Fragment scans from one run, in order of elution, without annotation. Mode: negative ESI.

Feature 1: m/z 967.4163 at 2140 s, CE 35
957.6455 12
949.3615 18
948.3765 12
907.9095 11
837.9532 18
803.9214 11
587.3733 10
532.4539 10
523.1185 12
483.3446 100

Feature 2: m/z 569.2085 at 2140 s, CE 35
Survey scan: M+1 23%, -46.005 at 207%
551.1801 33
539.2434 100
525.4942 49
523.3226 31
521.1255 18
484.1193 15
483.3964 17
435.4006 14
407.1089 42
317.2449 16

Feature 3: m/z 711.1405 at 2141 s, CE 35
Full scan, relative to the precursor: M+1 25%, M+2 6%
692.5450 2
667.2174 100
639.2274 3
477.2375 3

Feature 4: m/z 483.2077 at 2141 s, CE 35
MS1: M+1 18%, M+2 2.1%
467.3569 32
466.3266 90
448.3277 21
424.1846 100
404.3813 21
352.2578 82
308.3034 84
307.2018 40
174.9460 30
157.0557 20

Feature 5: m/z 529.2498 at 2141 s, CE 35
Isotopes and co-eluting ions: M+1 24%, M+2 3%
512.3202 32
486.1876 26
484.2053 100
462.2094 13
444.0514 28
388.0974 22
383.4661 13
336.9788 12
296.9733 18
231.2058 16

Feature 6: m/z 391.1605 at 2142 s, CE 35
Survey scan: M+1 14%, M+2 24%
373.3803 1
347.1937 1
345.2216 100
331.2837 1

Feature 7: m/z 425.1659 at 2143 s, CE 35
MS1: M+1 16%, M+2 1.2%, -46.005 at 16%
408.3501 24
407.2961 100
379.3593 74
365.3225 33
363.3712 29
328.0991 25
250.1772 34
249.1229 72
175.0386 42
157.0192 15

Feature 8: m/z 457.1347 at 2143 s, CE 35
439.1870 2
438.3183 3
413.1560 3
411.3109 100
325.1066 12
293.1434 2
281.1803 4
205.0318 8
163.0241 89
161.0882 6

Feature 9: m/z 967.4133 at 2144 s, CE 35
948.4919 4
936.5120 5
604.8259 5
559.3220 4
535.3428 4
511.1647 6
509.1541 4
483.3155 100
482.2420 11
481.1395 11

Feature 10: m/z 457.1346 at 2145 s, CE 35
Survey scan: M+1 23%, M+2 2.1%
439.2210 3
411.2729 60
325.1948 16
307.1574 3
293.0414 2
281.0511 4
235.1468 2
205.0325 16
163.0510 100
161.0228 4

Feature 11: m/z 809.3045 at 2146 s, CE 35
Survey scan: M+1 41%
790.9965 1
765.4102 1
646.3602 2
549.1868 1
483.3034 100
482.3141 3
351.3168 5
325.0948 20

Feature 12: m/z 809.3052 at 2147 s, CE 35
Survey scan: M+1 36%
483.4126 100
482.6852 6
481.2938 1
351.2660 4
325.0636 21

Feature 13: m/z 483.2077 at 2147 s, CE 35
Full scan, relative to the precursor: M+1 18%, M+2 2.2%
466.3674 16
465.2585 84
424.3377 22
423.2934 83
352.3052 18
351.2368 49
308.2133 13
307.2080 100
175.0137 36
160.9279 17

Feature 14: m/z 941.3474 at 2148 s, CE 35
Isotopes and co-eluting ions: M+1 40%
922.3016 5
898.1288 3
725.5286 3
617.2136 3
615.0258 4
614.4162 5
483.4221 100
482.3805 8
457.3406 29
455.2330 4

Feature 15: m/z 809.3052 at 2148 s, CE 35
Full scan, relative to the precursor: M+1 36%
484.3911 4
483.3255 100
351.2410 5
325.1273 17

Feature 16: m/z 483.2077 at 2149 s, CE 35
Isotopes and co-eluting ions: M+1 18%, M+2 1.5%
465.3580 73
424.3041 17
423.3124 35
403.2776 17
365.2025 26
351.2633 40
307.1553 100
174.8828 48
160.9934 19
157.0104 19

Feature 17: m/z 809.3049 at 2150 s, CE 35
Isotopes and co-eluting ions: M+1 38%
484.3275 10
483.2935 100
351.3328 3
326.1351 2
325.0713 21

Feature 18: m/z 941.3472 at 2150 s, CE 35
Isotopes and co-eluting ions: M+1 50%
897.7074 3
881.0230 4
791.6616 3
776.4719 3
615.1144 4
483.4558 100
481.1610 4
457.0952 21
454.9171 5
451.2856 4

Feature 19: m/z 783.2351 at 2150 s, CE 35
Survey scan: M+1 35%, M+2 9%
765.8001 4
765.1882 10
764.3432 25
746.3764 4
739.2711 23
738.0977 13
697.5233 9
457.3070 100
456.7036 5
325.1309 11

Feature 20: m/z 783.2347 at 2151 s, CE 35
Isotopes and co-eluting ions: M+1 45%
765.5039 16
764.4180 25
739.2204 21
738.2401 5
711.5524 4
645.1361 4
607.2333 6
475.1625 5
457.3022 100
325.1020 7

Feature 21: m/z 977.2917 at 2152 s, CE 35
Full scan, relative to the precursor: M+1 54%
959.6814 43
933.3998 29
841.2998 41
831.5818 21
805.3821 31
749.5635 16
731.5635 100
537.1304 17
457.2042 15
295.1843 26

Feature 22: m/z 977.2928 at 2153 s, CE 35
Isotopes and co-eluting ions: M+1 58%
959.1797 100
930.5355 29
886.4875 35
816.5380 29
801.5448 35
731.3217 59
552.3411 38
518.9998 38
493.1436 27
484.5519 29

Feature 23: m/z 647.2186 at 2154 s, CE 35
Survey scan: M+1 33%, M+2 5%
619.2808 20
585.2476 28
549.3705 12
532.5950 5
485.1717 8
458.0632 15
445.2806 100
443.0042 17
403.0973 10
337.2654 7

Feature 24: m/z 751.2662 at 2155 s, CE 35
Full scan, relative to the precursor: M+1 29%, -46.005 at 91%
733.3323 22
707.0571 69
701.1426 9
671.5056 9
665.2974 15
664.2917 13
425.1198 36
408.3554 13
325.2011 100
301.2855 14

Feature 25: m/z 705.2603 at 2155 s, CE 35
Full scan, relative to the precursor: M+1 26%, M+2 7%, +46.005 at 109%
543.2224 4
541.1534 7
540.0391 13
432.3056 3
379.0782 100
377.2476 11
376.1639 19
361.2230 5
277.1682 8
224.8358 7

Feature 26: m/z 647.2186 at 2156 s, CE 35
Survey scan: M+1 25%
603.3276 63
601.2500 39
515.2611 16
485.5088 20
484.5354 15
467.2401 37
445.2589 100
411.3362 11
343.9921 46
283.0582 11

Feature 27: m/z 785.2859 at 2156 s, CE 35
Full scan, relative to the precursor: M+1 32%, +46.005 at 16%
765.7850 1
740.9535 2
728.3024 1
721.5402 3
621.6861 1
565.1034 2
459.2069 45
457.3929 1
369.3070 1
325.2058 100

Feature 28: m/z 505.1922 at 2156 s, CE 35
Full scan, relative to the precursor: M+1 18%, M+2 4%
487.1749 3
459.2836 100
445.3372 2
325.1898 2
174.9267 1

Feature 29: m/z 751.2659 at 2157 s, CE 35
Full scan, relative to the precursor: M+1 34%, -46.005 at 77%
733.3167 26
721.1848 12
661.3524 13
646.0399 12
597.6228 16
587.2950 13
575.3806 24
544.9615 24
425.2856 61
325.1685 100

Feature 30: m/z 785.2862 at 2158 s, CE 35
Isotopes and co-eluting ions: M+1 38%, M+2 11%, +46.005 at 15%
741.3113 3
740.3859 2
721.4225 1
459.1260 42
457.2432 2
437.0768 1
346.0758 2
325.0970 100

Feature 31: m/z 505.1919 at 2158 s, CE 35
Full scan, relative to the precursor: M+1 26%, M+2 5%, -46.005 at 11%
487.3015 2
459.2312 100
445.2136 3
174.9408 1

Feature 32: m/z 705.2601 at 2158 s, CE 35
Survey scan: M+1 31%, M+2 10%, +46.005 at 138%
623.2709 5
612.8348 7
599.4653 22
541.1874 6
540.2737 10
524.1780 9
379.0278 100
377.1693 18
375.9736 46
334.9135 5

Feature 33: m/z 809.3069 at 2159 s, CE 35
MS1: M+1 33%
793.3187 13
791.3734 13
780.1624 24
767.3030 10
647.2823 12
485.3345 51
484.4813 100
483.4069 31
352.1433 18
325.0197 37

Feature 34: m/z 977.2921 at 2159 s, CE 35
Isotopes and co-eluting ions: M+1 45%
960.6077 52
957.1995 100
956.3884 63
848.5831 43
731.6018 74
625.2760 56
589.3706 43
493.4429 56
487.2896 41
483.1080 92

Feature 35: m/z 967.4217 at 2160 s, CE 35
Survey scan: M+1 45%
905.7690 2
882.0497 4
836.6765 3
659.4628 6
598.5628 2
569.8534 4
543.3143 3
510.3102 4
484.2222 11
483.3660 100

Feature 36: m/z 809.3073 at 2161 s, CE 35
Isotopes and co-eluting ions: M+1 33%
793.4898 33
780.6895 49
767.3477 99
725.3614 39
636.3801 14
635.5335 54
511.2341 12
484.4492 100
483.3657 90
446.2332 12

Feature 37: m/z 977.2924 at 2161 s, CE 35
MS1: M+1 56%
960.2969 68
956.5013 47
934.3925 62
933.5560 100
916.4424 41
630.3126 43
567.4814 47
493.1591 64
483.4693 44
306.1287 41

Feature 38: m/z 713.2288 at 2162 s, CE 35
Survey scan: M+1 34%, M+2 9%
695.6078 29
668.8023 15
597.0753 9
565.5520 10
549.1660 11
538.2996 17
387.2441 100
381.2257 12
354.2726 11
310.0697 15

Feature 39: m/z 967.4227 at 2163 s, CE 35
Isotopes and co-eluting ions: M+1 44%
792.5338 9
719.1448 8
660.4193 9
659.2067 12
641.3199 7
563.4767 8
507.2551 6
484.3536 18
483.4038 100
482.2175 12

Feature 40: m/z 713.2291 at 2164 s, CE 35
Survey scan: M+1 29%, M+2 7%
694.4030 5
669.5411 6
621.0682 6
579.4193 3
517.5106 4
422.9872 3
411.1452 7
387.2136 100
347.2090 4
325.2998 19

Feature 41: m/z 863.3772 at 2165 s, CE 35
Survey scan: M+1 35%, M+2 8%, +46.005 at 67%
819.4474 2
743.2076 2
537.2833 100
536.2050 22
519.2491 1
483.4303 1
361.1618 8

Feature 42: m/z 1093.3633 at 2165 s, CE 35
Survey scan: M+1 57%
1073.8738 100
1072.8917 29
1049.2000 39
932.3962 34
645.4352 89
644.3909 28
536.6649 46

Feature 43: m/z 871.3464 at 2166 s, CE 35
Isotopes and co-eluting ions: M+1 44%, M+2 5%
853.4310 21
826.6695 13
709.3170 15
543.7457 26
536.3412 12
507.2759 100
506.6067 13
483.3492 59
481.2299 24
425.1810 29

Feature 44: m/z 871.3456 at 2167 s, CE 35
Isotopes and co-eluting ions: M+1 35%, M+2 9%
853.2625 36
848.7323 15
544.3652 34
507.3942 100
506.7205 30
501.4312 18
483.3494 79
426.4080 31
425.3040 22
354.3384 14

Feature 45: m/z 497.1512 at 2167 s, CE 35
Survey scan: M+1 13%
479.3614 42
478.3288 10
459.4300 6
453.2480 100
347.3247 18
335.1929 56
305.2307 6
283.1039 9
275.2809 7
173.1372 12

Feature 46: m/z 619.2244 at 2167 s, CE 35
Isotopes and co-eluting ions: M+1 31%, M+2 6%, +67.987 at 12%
600.4713 32
591.7161 100
589.4550 13
584.9028 14
554.4520 9
547.4083 26
543.1563 36
503.4303 12
486.2378 47
456.1997 30

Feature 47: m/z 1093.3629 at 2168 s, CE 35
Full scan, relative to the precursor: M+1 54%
1075.5930 17
1072.7683 9
1071.2008 100
942.3629 56
931.4628 30
725.4820 35
609.0596 35

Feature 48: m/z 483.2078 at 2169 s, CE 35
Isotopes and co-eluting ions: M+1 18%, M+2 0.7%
465.3752 84
447.2935 12
439.2406 12
437.3647 22
423.2943 32
421.0747 18
403.3470 20
307.2774 100
174.9272 17
158.9945 13

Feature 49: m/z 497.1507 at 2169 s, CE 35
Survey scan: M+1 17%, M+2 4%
479.3273 2
453.2483 100
451.2856 1
335.2156 5
274.9921 1
173.1465 2

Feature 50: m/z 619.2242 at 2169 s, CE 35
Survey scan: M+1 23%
583.2601 54
544.3166 71
523.0705 100
503.2143 54
488.1037 16
483.2887 26
429.1328 23
412.7726 50
363.2637 16

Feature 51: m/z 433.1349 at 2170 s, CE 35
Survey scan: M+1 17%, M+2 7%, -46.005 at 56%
415.4669 100
413.3088 38
387.9448 38
387.2988 90
385.2567 36
318.3209 26
317.2494 43
301.0703 31
270.9755 67
179.2103 24

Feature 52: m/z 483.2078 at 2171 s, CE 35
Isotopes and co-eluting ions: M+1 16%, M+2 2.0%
465.3230 84
447.2456 13
437.3137 27
423.2881 83
403.1378 13
365.3165 14
307.3219 100
174.9973 33
161.0594 17
156.9503 12

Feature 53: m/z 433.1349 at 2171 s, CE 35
415.1819 77
402.7147 35
389.2846 23
387.1261 24
349.3521 30
313.1700 100
301.0353 18
271.2434 77
179.0399 15
163.0518 17

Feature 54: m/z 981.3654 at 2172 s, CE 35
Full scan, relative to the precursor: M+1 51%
962.4974 36
937.8462 60
652.6911 40
536.2600 70
497.1618 35
496.2226 35
483.2361 100
458.2056 47
457.1853 32
453.3824 52

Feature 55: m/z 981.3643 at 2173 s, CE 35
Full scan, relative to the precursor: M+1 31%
938.1432 21
895.5225 30
847.4535 24
653.2930 31
537.3115 23
536.3801 58
496.3867 22
484.8005 45
483.3453 100
453.1700 50

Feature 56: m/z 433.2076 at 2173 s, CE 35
399.2007 20
397.4252 13
387.1603 100
329.2694 9
319.1987 14
285.2618 12
271.1122 37
240.9367 18
229.7678 14
155.1760 15

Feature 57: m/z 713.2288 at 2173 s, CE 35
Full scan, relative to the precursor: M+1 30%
683.3374 7
680.3889 10
670.7136 6
654.7200 14
634.4621 8
626.2769 22
550.1877 8
388.2575 62
387.2258 100
325.1169 28

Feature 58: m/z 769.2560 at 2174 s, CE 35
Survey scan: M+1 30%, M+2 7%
725.4582 11
717.4012 9
709.1495 6
605.4604 13
604.2869 7
521.4048 8
442.9979 100
431.3260 8
325.0607 12
310.9517 82

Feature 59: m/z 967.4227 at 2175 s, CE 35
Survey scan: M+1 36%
949.4623 1
936.8347 1
931.2704 1
793.6434 2
640.3477 2
488.0795 1
483.3625 100
457.0805 1
393.8336 2

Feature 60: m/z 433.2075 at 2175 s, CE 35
414.8610 2
389.3687 2
388.3734 1
387.7584 1
387.1520 100
343.1643 2
284.2923 1
178.8649 17
161.0862 3
142.9588 1

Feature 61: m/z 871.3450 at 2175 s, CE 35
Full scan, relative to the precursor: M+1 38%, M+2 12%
854.0269 24
828.5604 13
786.2458 11
722.6402 19
708.1778 16
680.3892 15
545.1606 14
507.2980 25
483.3088 100
448.2382 10

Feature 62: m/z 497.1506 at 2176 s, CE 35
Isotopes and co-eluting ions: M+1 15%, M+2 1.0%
454.2585 24
453.2449 24
336.1497 20
335.1570 100
276.1482 4
275.0576 24
244.9689 7
215.0502 2
174.1558 4
173.0407 29

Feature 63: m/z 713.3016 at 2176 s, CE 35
669.2114 2
387.2271 100
381.1866 1
325.1807 10

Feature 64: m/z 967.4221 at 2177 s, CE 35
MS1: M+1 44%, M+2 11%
948.1389 3
923.6139 5
787.1667 1
646.3841 1
641.4095 1
640.3705 3
638.8019 1
483.3653 100
480.8771 3
347.3371 2

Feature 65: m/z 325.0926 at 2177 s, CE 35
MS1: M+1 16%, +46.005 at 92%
162.9482 100
119.0552 7

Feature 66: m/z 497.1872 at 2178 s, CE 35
453.2566 100
335.1337 28
275.1031 8
245.1003 2
173.1317 10

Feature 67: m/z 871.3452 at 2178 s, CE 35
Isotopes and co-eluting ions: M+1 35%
853.5206 86
835.2790 40
828.3801 100
770.3418 34
677.0501 57
622.1877 39
550.3411 44
540.0228 53
508.2848 75
483.4180 86

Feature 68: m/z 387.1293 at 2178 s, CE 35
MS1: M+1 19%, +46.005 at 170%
341.2583 10
293.1568 12
254.9964 49
225.1710 11
177.1052 5
163.2042 5
160.9428 100
159.1067 5
142.9696 4
112.9793 9

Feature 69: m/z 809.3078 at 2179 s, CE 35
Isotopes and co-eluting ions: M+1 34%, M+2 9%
792.2990 24
791.4048 100
765.1198 84
694.5828 58
677.5629 69
676.5903 49
660.6036 73
659.6633 25
483.3712 95
325.0551 26

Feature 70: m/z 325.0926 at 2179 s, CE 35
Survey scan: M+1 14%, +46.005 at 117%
162.9915 100
118.9658 7

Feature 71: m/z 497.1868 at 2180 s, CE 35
453.2980 100
335.2438 40
275.1071 8
245.0386 2
214.9969 1
173.1184 14

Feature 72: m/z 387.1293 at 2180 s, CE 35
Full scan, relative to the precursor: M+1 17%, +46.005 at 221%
341.1828 15
293.1834 7
254.9991 47
225.0868 12
176.9085 4
163.0489 7
160.9972 100
159.0086 3
142.9880 6
112.9918 7

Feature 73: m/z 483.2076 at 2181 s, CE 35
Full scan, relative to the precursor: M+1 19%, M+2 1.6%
466.2816 17
465.3084 82
447.1791 27
423.2440 78
403.2476 20
365.2357 17
308.2740 18
307.1669 100
175.0459 37
161.0255 22

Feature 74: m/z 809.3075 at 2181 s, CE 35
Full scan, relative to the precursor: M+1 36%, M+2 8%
792.5252 80
791.4774 100
775.1702 34
773.0323 27
765.1483 27
694.6027 74
677.5984 53
676.5483 67
660.6024 26
483.5189 37

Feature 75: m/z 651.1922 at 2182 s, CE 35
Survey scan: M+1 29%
643.1644 39
633.4398 23
632.3179 48
606.9843 49
603.3739 51
545.1024 26
533.1691 33
476.2368 21
475.2004 46
325.0819 100

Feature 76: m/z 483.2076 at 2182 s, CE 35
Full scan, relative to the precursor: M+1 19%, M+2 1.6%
467.2772 37
466.3576 24
439.3284 31
424.2296 15
308.2999 18
305.1183 100
203.1159 27
189.0919 71
175.0269 16
160.9898 49

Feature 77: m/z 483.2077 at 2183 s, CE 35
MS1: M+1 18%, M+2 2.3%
465.2801 89
447.4185 15
437.2491 16
423.2854 71
403.2755 15
365.3007 16
307.1990 100
174.9984 32
161.0598 30
156.9659 22

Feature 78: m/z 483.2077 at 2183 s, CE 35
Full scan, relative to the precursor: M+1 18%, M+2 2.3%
467.3654 24
466.4227 17
438.4037 12
424.3886 13
323.2815 21
305.1209 100
203.1172 39
189.1231 67
174.9217 13
160.9663 32

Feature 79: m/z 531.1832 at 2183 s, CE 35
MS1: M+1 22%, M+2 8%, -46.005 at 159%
495.2628 9
487.2913 100
485.1838 20
458.8279 8
445.0683 17
413.2963 9
369.2191 72
349.4250 8
327.1336 65
165.1811 28

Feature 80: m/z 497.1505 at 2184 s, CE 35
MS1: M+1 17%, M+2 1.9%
454.2812 5
453.3438 7
336.2030 14
335.1243 100
276.1101 4
275.0653 25
244.9785 6
197.0576 2
174.1535 4
173.0426 33

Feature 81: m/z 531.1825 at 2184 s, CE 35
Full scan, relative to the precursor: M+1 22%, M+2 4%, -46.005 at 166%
513.2491 17
487.3091 99
485.3724 29
473.2296 18
471.4277 14
469.2012 16
445.2423 15
369.1344 100
327.3623 60
165.1028 19

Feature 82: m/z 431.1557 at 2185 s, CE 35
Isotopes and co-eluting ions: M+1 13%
413.3030 55
400.4384 13
387.1733 69
324.9839 11
315.1933 100
269.1526 15
238.8043 43
233.0342 10
165.0993 15
136.9489 42

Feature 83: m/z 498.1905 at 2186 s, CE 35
454.3253 7
453.1750 4
336.2038 19
335.1557 100
276.0920 4
275.0988 24
244.9766 7
215.1505 2
174.0612 4
173.0393 32

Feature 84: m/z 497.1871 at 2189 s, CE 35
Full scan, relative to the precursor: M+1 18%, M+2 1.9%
454.2250 2
453.2356 3
336.1478 17
335.1335 100
276.1182 4
275.1180 23
244.9537 6
197.1337 2
174.1655 4
173.0751 37

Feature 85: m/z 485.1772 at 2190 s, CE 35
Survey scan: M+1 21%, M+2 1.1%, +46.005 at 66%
467.2482 27
457.2232 10
323.2369 23
306.2409 26
305.1422 100
221.1356 11
203.1381 39
190.0918 9
189.0552 80
161.0512 44

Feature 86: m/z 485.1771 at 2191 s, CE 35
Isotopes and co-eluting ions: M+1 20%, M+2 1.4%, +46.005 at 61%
468.2037 11
467.2480 28
323.1915 21
306.1899 26
305.1656 100
221.0667 11
203.0649 36
190.0879 12
189.0317 77
161.0182 44

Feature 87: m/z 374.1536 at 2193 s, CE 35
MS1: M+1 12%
356.2497 34
330.1801 20
329.1682 7
328.1479 100
327.1085 60
261.0486 8
255.3221 7
189.0633 13
160.9347 15
130.1566 10

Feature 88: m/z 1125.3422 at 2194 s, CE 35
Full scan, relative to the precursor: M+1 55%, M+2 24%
1081.8600 21
1080.7388 100
1062.5450 18
1036.5576 27
1007.8090 22
996.5369 30
661.3517 14
642.6205 12
580.2269 15
545.1632 8

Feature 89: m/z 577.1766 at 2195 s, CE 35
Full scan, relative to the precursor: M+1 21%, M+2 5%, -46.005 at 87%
556.9526 61
538.0311 48
531.4477 68
514.2998 72
443.2964 56
415.3687 100
369.0416 64
354.3589 95
282.9720 59
219.1635 48

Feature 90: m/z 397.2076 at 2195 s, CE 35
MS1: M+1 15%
379.3759 8
377.1936 6
366.9090 7
355.4337 10
353.3806 7
351.3132 100
350.6971 7
269.0847 6
193.0546 16
174.8956 12

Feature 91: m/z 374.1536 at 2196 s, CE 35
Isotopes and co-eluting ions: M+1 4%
338.1924 3
330.2810 23
329.1448 5
328.2595 100
223.9681 4
201.0509 4
198.1803 3
193.9346 23
179.0603 5
162.0877 15

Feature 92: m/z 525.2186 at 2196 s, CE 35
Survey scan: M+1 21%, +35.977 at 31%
497.0791 43
483.2960 57
479.0306 51
392.8817 100
363.1607 56
362.0825 46
348.9839 46
345.1703 89
231.1469 83
200.9416 53

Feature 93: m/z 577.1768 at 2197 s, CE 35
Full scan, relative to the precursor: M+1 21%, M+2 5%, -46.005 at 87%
541.6255 31
533.2259 100
532.3005 27
531.3219 31
461.3654 59
433.3385 23
429.3244 36
410.2004 50
369.3244 36
350.2135 34

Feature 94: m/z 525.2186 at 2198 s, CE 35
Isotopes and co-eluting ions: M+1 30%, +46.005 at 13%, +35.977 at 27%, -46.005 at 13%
507.4505 100
505.4902 15
483.6942 44
481.2510 16
465.4985 37
447.2819 16
393.4586 19
326.1378 12
317.3367 24
244.9387 12

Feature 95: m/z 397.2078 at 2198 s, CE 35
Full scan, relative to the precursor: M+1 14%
379.1219 41
377.0083 48
353.1178 61
311.1621 100
251.1399 45
235.0884 52
205.0254 49
193.1220 48
175.1144 88
130.9295 21

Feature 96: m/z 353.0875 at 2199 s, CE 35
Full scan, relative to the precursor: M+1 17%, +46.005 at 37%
191.0074 100
179.1142 4

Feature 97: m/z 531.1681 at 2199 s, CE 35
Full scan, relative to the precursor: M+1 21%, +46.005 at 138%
516.3322 1
513.1453 14
487.7135 1
487.0923 100
485.3138 1
473.1697 10
431.2445 12
413.2811 7

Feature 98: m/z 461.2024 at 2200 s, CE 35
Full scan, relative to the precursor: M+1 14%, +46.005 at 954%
443.1424 9
415.3809 5
367.1464 5
341.2965 3
329.1501 5
299.0624 10
293.1752 100
233.0442 23
191.1196 8
148.9854 4

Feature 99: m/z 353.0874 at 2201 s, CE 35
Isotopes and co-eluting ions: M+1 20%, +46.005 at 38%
190.9829 100
179.0265 4

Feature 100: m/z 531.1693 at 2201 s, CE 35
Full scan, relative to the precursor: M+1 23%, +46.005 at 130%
513.0831 12
487.1241 100
485.0369 1
473.1184 9
445.1641 1
431.2203 13
413.2120 9

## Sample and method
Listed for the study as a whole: Petroselinum crispum, blank sample
Instrument: LTQ-FT (Thermo Fisher Scientific)
Run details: organism: Petroselinum crispum; cultivar: Paramount; tissue: shoot; treatment: cultivation shelf grown
Dataset: LC-MS analysis of parsley
